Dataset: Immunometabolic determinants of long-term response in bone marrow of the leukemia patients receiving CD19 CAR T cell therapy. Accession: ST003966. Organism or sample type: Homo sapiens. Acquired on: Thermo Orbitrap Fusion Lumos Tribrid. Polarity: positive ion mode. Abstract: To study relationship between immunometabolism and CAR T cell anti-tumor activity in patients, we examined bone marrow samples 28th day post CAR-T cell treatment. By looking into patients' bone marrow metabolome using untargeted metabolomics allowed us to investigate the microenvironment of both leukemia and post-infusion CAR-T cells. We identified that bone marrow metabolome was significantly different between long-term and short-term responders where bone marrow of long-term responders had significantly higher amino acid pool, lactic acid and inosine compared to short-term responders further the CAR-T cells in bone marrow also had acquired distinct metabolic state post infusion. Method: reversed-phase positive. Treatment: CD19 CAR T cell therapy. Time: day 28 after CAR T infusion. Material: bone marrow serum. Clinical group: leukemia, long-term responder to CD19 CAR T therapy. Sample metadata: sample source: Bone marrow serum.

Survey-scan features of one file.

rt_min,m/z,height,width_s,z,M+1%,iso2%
8.85,462.332,9.2e5,3,2,50,-
8.85,559.392,8.8e5,6,2,66,-
8.85,537.379,8.3e5,6,2,82,-
8.85,515.366,7.7e5,6,2,56,-
8.86,445.178,2.1e6,3,1,31,-
8.86,480.213,1.4e6,2,-,-,-
8.88,399.087,1.4e6,2,-,-,-
8.89,409.186,2.2e6,3,-,-,-
8.91,632.458,9.4e5,7,-,-,-
8.91,464.283,4.2e6,5,1,32,-
8.92,112.018,4.5e6,23,-,-,-
8.92,115.964,2.6e6,45,-,-,-
8.92,226.123,2.0e6,3,1,21,-
8.92,149.023,1.8e6,3,-,-,-
8.92,177.055,9.5e5,3,-,-,-
8.93,588.432,1.3e6,7,1,35,-
8.94,462.268,2.0e6,5,1,29,-
8.94,450.321,1.2e6,2,-,-,-
8.94,533.326,9.8e5,3,1,41,-
8.94,480.278,8.7e5,4,1,37,-
8.94,676.967,7.5e5,5,-,-,-
8.94,516.299,7.4e5,5,-,-,-
8.95,372.311,3.3e6,2,-,-,-
8.95,412.321,1.8e6,2,-,-,-
8.95,163.039,1.3e6,3,-,-,-
8.95,654.453,8.1e5,6,2,73,-
8.96,399.326,2.2e6,3,1,26,-
8.96,597.772,1.7e6,3,-,-,-
8.96,544.405,1.6e6,7,1,27,-
8.96,619.252,1.0e6,3,1,36,-
8.97,209.154,4.4e6,4,1,14,-
8.97,610.426,8.8e5,5,2,70,-
8.98,500.379,2.0e6,7,1,25,-
9.01,456.353,1.6e6,7,1,32,-
9.01,566.400,7.6e5,6,2,65,-
9.01,588.915,7.4e5,4,-,-,-
9.02,209.117,1.2e6,3,-,-,-
9.02,277.216,8.8e5,3,-,-,-
9.04,526.264,4.5e6,3,1,30,-
9.04,412.327,1.2e6,6,1,25,-
